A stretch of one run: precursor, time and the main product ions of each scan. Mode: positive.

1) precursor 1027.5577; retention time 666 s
small	141.076 845.448 866.172 898.481 996.980 1024.151 1025.340 1025.496 1025.584
large	1027.557

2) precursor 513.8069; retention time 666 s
small	89.061 505.303 505.799
large	513.806

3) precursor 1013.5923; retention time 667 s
small	815.427 852.052 968.630 994.988 996.508 1005.077 1010.477 1011.650 1011.711
large	1013.586

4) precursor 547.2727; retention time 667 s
small	524.771 539.476 539.814 542.835 542.880 542.914 543.804 545.497
medium	524.268
large	547.273

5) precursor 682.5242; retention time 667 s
small	667.007 679.425 679.528 679.745 679.876 680.025 680.102 680.185 680.445
large	682.522

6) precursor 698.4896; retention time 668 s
small	359.736 638.947 675.797 694.283 694.947 696.280 696.393 696.809
medium	696.491
large	698.489

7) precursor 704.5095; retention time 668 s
small	649.151 695.742 701.373 701.965 702.024 702.247 702.638 702.768 702.987
large	704.505

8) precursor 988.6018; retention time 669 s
small	746.947 871.227 878.408 912.224 980.435 985.592 986.590 986.656 986.880
large	988.602

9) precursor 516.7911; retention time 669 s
small	80.053 89.061 102.068 133.085 155.099 265.165 309.189 441.270 441.771
large	516.790

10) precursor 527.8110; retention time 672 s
small	67.016 89.059 133.086 144.081 177.112 188.103 210.117 254.142 276.157
large	527.811

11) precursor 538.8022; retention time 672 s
small	517.500 536.920
large	538.803

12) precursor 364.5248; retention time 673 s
medium	67.015 73.066 89.059 189.044 218.104 233.072 240.116 259.084 262.124
large	284.145

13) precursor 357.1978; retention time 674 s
small	89.059 219.114 233.789 248.799
large	357.197

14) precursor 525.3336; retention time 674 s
small	89.061 155.099 177.113 221.141 375.231 408.245 508.284 516.267 516.317
large	525.334

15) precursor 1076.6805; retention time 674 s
small	441.271 996.892 1034.864 1047.148 1071.743 1072.045 1072.219 1074.544 1074.599
large	1076.685

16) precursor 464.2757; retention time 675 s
small	58.039 221.138 243.153 331.704
medium	450.780
large	450.277 464.275

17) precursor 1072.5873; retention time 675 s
small	854.695 915.780 917.248 1068.047 1068.618 1069.464 1070.015 1070.249 1070.937
large	1072.584

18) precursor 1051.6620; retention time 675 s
small	851.670 890.677 911.591 1037.461 1044.632 1048.269 1049.856 1050.011 1050.058
large	1051.659

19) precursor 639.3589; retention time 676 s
small	636.431 636.824 636.900 637.257
medium	622.062 636.470 636.596 637.383 637.825
large	639.361

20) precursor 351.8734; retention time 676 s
small	91.075 110.062 124.079 133.086 155.101 177.113 213.785 221.139 276.152
large	351.874

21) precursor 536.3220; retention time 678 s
small	89.058 144.075 166.088 254.142 474.780 517.790 527.304 527.544 527.807
large	536.319

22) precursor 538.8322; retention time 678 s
small	89.060 133.087 134.091 155.102 177.113 199.126 221.140 287.182 533.665
large	538.833

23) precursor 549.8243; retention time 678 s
small	89.060 133.086 144.075 177.113 210.113 232.132 254.145 441.276 501.243
large	549.824

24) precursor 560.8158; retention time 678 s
small	555.729
large	560.814

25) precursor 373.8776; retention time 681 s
small	102.068 133.090 198.093 199.104 221.137 265.165 309.193 338.000 367.208
large	373.878

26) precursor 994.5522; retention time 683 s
small	923.253 926.850 991.661 991.755 992.199 992.389 992.447 992.815 992.984
large	994.555

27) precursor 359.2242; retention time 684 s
small	133.086 146.096 221.139 243.153 265.163 279.845 329.872
medium	177.112 199.126
large	359.223

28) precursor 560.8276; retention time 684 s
medium	73.065 87.043 89.059 177.114 199.128 221.140 243.152 265.169 309.194
large	133.087

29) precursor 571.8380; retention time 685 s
small	89.060 133.086 166.091 177.113 188.101 210.117 417.738 549.321 569.899
large	571.837

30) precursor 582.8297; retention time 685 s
small	582.950
large	582.326 582.830

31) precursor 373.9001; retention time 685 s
small	89.061 133.087 155.101 177.114 199.128 222.144 243.153 265.164
medium	221.142
large	373.900

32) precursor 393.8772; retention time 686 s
small	373.904
large	393.877

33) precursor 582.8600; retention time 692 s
small	89.061 133.088 177.113 221.138 243.148 265.165
large	582.861

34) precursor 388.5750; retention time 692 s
medium	89.062 133.088 155.102 199.127 243.153 287.181 309.191
large	177.112 221.139 265.166

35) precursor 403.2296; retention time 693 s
small	89.058 146.095 162.076 176.081 210.122 235.795 367.867 396.901 397.234
large	403.228

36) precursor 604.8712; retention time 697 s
small	89.060 133.088 177.114 199.128 221.141 243.150 265.167
large	604.874

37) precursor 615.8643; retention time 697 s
small	89.060 133.089 166.092 177.112 188.105 232.131 276.162
large	615.865

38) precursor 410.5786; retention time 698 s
medium	89.059 265.171 367.222 395.903
large	133.088 199.114 210.115 221.137 243.148 298.167

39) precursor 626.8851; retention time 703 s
small	73.066 89.061 133.088 155.098 177.112 199.123 221.140 265.166 582.364
large	626.887

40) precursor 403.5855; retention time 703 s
medium	102.069 124.081 155.100 177.113 265.168 279.838
large	133.089 199.130 221.140 243.152

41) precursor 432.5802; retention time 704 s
medium	89.059 133.087 177.113 265.163 417.907 426.244 426.913
large	188.103 210.113 425.914

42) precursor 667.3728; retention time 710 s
small	312.173 633.226 656.184 659.392 662.922 663.519 663.783 664.893 665.727
large	667.372

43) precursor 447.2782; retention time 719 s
small	133.087 155.100 177.114 199.128 221.141 243.155 265.165 287.181 353.221
large	447.277

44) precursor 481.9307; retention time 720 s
small	89.061 243.150 265.162 343.174 353.712 397.246 462.284
medium	461.954
large	481.929

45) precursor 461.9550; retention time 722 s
small	89.061 133.088 177.115 199.128 221.141 243.155 265.167 287.182 309.193
large	461.955

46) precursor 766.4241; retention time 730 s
small	736.955 754.108 761.673 761.930 762.344 764.485 764.520 764.781
medium	736.449
large	766.420

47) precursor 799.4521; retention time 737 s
small	161.117 658.782 690.227 769.463 773.862 789.936 792.655 795.284 795.884
large	799.452

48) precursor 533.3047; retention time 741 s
small	56.059 89.058 190.122 218.104 309.204 321.981 339.712 351.855 397.238
large	533.305

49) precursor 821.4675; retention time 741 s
small	89.061 131.071 232.128 760.141 785.651 791.464 809.446 813.479 818.792
large	821.466

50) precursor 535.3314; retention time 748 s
small	133.088 155.099 177.112 199.129 221.139 243.151 265.168 353.216 441.267
large	535.330

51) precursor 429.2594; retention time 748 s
small	89.061 133.086 243.151 265.168 301.844 320.186 331.200 424.016 424.521
large	429.259

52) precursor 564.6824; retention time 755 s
small	89.059 124.079 133.085 177.115 199.127 221.141 243.154 265.163 463.287
large	564.681

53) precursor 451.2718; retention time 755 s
small	133.087 177.114 199.127 221.139 331.193 344.892 446.023 446.280 446.529
large	451.272

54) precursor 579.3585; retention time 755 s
small	89.060 133.087 155.102 177.113 199.128 221.141 243.151 265.166 419.257
large	579.357

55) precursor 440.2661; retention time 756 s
small	89.060 133.088 221.139 243.155 257.815 298.175 301.845 435.271 435.515
large	440.266

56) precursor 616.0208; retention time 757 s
small	144.078 177.115 257.813 287.177 595.231 608.678 609.677 610.597 611.016
large	616.027

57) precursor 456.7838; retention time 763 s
small	102.068 133.084 177.115 221.140 265.166 287.177 309.190 342.213 367.896
large	456.784

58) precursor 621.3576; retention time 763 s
small	81.033 146.097 199.127 287.181 601.360 606.682 613.096 615.346 617.175
large	621.357

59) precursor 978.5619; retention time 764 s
small	978.062 978.194 978.300 978.374 978.424
large	978.564

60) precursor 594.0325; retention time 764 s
small	133.085 177.106 243.155 265.161 287.175 397.254 419.760 514.656 576.277
large	594.034

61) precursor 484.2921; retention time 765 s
small	133.086 155.101 221.138 243.152 265.168 301.844 331.197 479.295 479.545
large	484.293

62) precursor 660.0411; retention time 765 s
small	115.038 169.101 556.980 645.344 645.694 650.227 652.694 653.023 658.132
large	660.040

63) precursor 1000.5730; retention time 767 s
small	906.429 980.950
large	1000.577

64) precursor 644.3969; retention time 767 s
small	89.059 133.086 221.135 243.154 329.874 623.712 626.214 638.368 641.800
large	644.400

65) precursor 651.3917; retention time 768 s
small	89.059 133.087 287.171 301.851 495.598 630.154 631.048 646.531 648.380
large	651.392

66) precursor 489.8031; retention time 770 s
small	89.060 133.087 177.111 221.139 243.153 265.165 309.191 309.861 367.904
large	489.802

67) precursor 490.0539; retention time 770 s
small	89.061 133.087 177.114 199.127 221.138 243.153 309.190 353.220 397.246
large	490.054

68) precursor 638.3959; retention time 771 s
small	73.031 89.060 133.088 177.114 199.128 221.140 243.151 265.167 614.306
large	638.395

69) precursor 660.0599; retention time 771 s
small	80.059 89.058 133.085 232.134 243.148 251.818 342.197 485.797 630.703
large	660.059

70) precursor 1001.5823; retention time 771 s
small	979.038 999.871
large	1001.581

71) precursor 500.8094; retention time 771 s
small	133.088 177.113 199.127 221.141 243.155 309.193 323.866 324.199 353.220
large	500.809

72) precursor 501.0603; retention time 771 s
small	89.061 133.087 177.115 199.128 221.142 243.155 265.165 309.193 353.218
large	501.061

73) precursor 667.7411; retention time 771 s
small	89.059 133.088 177.112 199.129 221.142 243.156 254.145 265.168 485.298
large	667.740

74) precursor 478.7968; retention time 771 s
small	102.068 155.102 168.104 177.112 199.124 243.153 265.165 309.188 323.870
large	478.798

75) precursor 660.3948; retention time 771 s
small	73.065 87.045 177.112 232.134 265.161 287.175 552.005 579.282 645.393
large	660.395

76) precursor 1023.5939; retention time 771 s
small	1010.386 1015.051 1017.335
large	1023.595

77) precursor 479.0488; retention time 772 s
small	89.061 133.087 199.129 221.138 243.153 265.165 287.177 397.248 411.924
large	479.047

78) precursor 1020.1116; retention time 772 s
small	543.897 800.922 890.972 990.086 1008.132
large	1020.112

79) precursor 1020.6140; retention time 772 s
small	131.070 166.091 177.112 309.194 701.396 996.975 1014.289 1016.364 1018.475
large	1020.615

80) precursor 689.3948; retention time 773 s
small	133.089 667.426 679.595 680.819 683.775 684.471 684.981 687.068 687.668
large	689.396

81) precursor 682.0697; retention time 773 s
small	87.045 89.061 133.084 177.111 243.150 254.140 265.169 679.279 680.108
large	682.074

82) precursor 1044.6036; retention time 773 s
small	175.096 253.137 1034.765 1041.692 1042.766 1042.809
large	1044.602

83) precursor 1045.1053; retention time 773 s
small	801.097 1042.923 1043.535 1043.585
large	1045.106

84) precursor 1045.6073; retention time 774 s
small	748.098 1043.560
large	1045.606

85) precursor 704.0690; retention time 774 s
small	680.149 697.867 698.060 699.886 700.188 700.756 701.416 701.937 702.119
large	704.067

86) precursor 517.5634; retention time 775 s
small	80.056 133.088 177.113 243.156 265.168 287.176 301.844 346.208 512.322
large	517.564

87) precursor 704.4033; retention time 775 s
small	183.085 459.506 572.613 677.930 688.985 689.401 689.710 698.044 700.504
large	704.404

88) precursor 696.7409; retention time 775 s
small	144.079 636.438 674.134 674.337 687.814 688.514 691.742 692.850 695.125
large	696.742

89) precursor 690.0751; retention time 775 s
small	89.060 133.086 144.076 177.113 232.134 611.349 632.158 673.509 678.140
large	690.076

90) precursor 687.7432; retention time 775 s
small	133.086 177.111 661.544 668.078 674.068 680.527 681.678 683.496 686.173
large	687.742

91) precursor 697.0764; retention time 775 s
small	89.063 177.112 232.132 691.741 692.413 694.310 694.381 695.439 695.474
large	697.079

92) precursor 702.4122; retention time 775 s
small	232.129 682.080 682.410 682.748 689.376 698.781 699.633 700.007 700.878
large	702.412

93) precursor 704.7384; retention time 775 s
small	89.060 656.867 686.256 686.311 687.709 689.390 702.926 703.002 703.124
large	704.739

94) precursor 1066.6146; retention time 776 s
small	1064.298 1065.017 1065.086
large	1066.617

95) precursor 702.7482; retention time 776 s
small	89.060 210.117 309.164 653.222 672.101 682.390 692.805 695.573 699.878
large	702.749

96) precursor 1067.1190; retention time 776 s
small	650.894 1064.590 1065.072 1065.124
large	1067.118

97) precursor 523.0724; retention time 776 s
small	89.062 124.082 133.085 177.112 221.142 265.167 279.840 309.190 353.218
large	523.072

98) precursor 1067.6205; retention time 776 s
small	1065.133 1065.250
large	1067.622

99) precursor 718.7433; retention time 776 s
small	199.095 688.946 711.398 712.732 713.522 715.088 715.608 716.963 717.183
large	718.744

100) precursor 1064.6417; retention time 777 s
small	95.053 309.194 650.377 889.214 978.257 1055.623 1061.113 1061.500 1062.802
large	1064.641

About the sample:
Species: Mus musculus
MS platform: 6545 Q-TOF LC/MS
Sample: latitude and longitude as deposited: 40.00 N, 83.02 W; treatment: IL-10 engineered extracellular vesicles; extract: chloroform-methanol-water (1:3:1); material: bronchoalveolar lavage fluid; health: ARDS (acute respiratory distress syndrome)
Data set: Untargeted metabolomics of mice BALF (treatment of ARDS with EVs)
